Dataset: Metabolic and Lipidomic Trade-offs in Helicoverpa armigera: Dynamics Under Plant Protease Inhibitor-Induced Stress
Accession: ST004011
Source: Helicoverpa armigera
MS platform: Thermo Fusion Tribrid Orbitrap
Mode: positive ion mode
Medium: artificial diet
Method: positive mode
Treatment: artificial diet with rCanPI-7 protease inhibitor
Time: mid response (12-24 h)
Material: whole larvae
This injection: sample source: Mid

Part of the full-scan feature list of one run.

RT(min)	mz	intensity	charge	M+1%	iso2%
13.65	879.706	1.1e6	1	56	-
13.65	905.723	2.9e5	1	68	-
13.65	610.578	2.7e5	1	48	-
13.65	636.593	2.1e5	1	47	-
13.65	853.691	1.8e5	1	57	-
13.65	784.682	1.6e5	-	-	-
13.65	882.764	1.6e5	-	-	-
13.65	391.285	1.4e5	-	-	-
13.65	944.756	9.1e4	1	80	-
13.68	848.735	6.9e5	1	53	-
13.68	937.825	3.5e5	1	51	-
13.68	855.745	3.3e5	1	59	-
13.68	763.665	2.9e5	-	-	-
13.68	838.693	1.9e5	-	-	-
13.68	883.680	1.8e5	-	-	-
13.68	1010.816	1.7e5	1	72	-
13.68	967.793	1.6e5	-	-	-
13.68	527.435	5.2e4	-	-	-
13.71	774.638	8.0e5	1	44	-
13.71	841.690	5.4e5	1	45	-
13.71	838.631	5.4e5	1	43	-
13.71	652.661	5.2e5	1	47	-
13.71	700.625	3.0e5	1	49	-
13.71	962.839	2.5e5	1	67	-
13.71	810.699	1.6e5	-	-	-
13.71	811.702	1.5e5	-	-	-
13.71	297.242	1.3e5	-	-	-
13.74	791.637	1.1e6	1	29	-
13.74	906.261	5.9e5	1	67	44
13.74	814.693	5.6e5	1	74	30
13.74	955.810	3.9e5	1	56	39
13.74	987.725	3.3e5	1	91	-
13.74	845.723	3.3e5	-	-	-
13.74	724.646	2.5e5	-	-	-
13.74	1026.846	2.1e5	1	102	69
13.74	570.458	2.0e5	-	-	-
13.74	533.341	2.0e5	-	-	-
13.74	708.651	1.9e5	-	-	-
13.74	599.504	1.9e5	-	-	-
13.74	512.416	1.3e5	-	-	-
13.74	452.395	9.5e4	-	-	-
13.78	888.818	6.0e5	-	-	-
13.78	858.719	3.7e5	1	65	-
13.78	888.810	2.8e5	-	-	-
13.78	222.190	2.6e5	-	-	-
13.78	914.851	2.3e5	-	-	-
13.78	698.630	1.4e5	-	-	-
13.78	555.354	1.3e5	-	-	-
13.78	1123.700	7.4e4	-	-	-
13.78	269.211	7.2e4	-	-	-
13.81	898.758	9.4e5	-	-	-
13.81	909.696	9.2e5	1	76	-
13.81	940.799	7.7e5	-	-	-
13.81	1052.862	4.9e5	1	75	-
13.81	228.694	4.2e5	-	-	-
13.81	750.661	3.9e5	-	-	-
13.81	961.709	3.7e5	1	52	-
13.81	868.680	3.2e5	1	77	-
13.81	228.944	2.8e5	-	-	-
13.81	228.697	2.7e5	-	-	-
13.81	616.502	2.7e5	-	-	-
13.81	809.652	2.6e5	1	35	-
13.81	447.117	2.4e5	-	-	-
13.81	824.734	2.1e5	-	-	-
13.81	889.702	2.1e5	-	-	-
13.81	222.441	2.1e5	-	-	-
13.81	228.948	2.0e5	-	-	-
13.81	670.636	2.0e5	1	34	-
13.81	777.680	2.0e5	-	-	-
13.81	222.193	2.0e5	-	-	-
13.81	615.499	2.0e5	-	-	-
13.81	601.520	1.9e5	-	-	-
13.81	699.634	1.9e5	-	-	-
13.81	951.681	1.8e5	-	-	-
13.81	222.444	1.7e5	-	-	-
13.81	889.691	1.7e5	-	-	-
13.81	575.504	1.7e5	-	-	-
13.81	1012.823	1.6e5	-	-	-
13.81	921.820	1.6e5	-	-	-
13.81	591.499	1.5e5	-	-	-
13.81	748.622	1.2e5	-	-	-
13.81	447.347	1.1e5	-	-	-
13.81	498.901	1.1e5	-	-	-
13.81	977.696	1.1e5	-	-	-
13.84	888.725	5.1e5	-	-	-
13.84	696.651	4.8e5	1	58	-
13.84	914.713	3.8e5	1	51	-
13.84	812.612	3.4e5	1	68	-
13.84	914.699	1.9e5	-	-	-
13.87	914.825	4.5e5	-	-	-
13.87	766.671	3.8e5	-	-	-
13.90	850.751	1.1e6	1	56	-
13.90	881.723	7.6e5	1	83	-
13.90	840.708	6.8e5	1	73	-
13.90	802.693	6.7e5	1	51	-
13.90	866.725	6.6e5	1	58	-
13.90	840.688	3.4e5	-	-	-
13.90	897.696	2.1e5	1	68	-
13.90	833.585	1.9e5	-	-	-
13.90	713.552	1.5e5	-	-	-
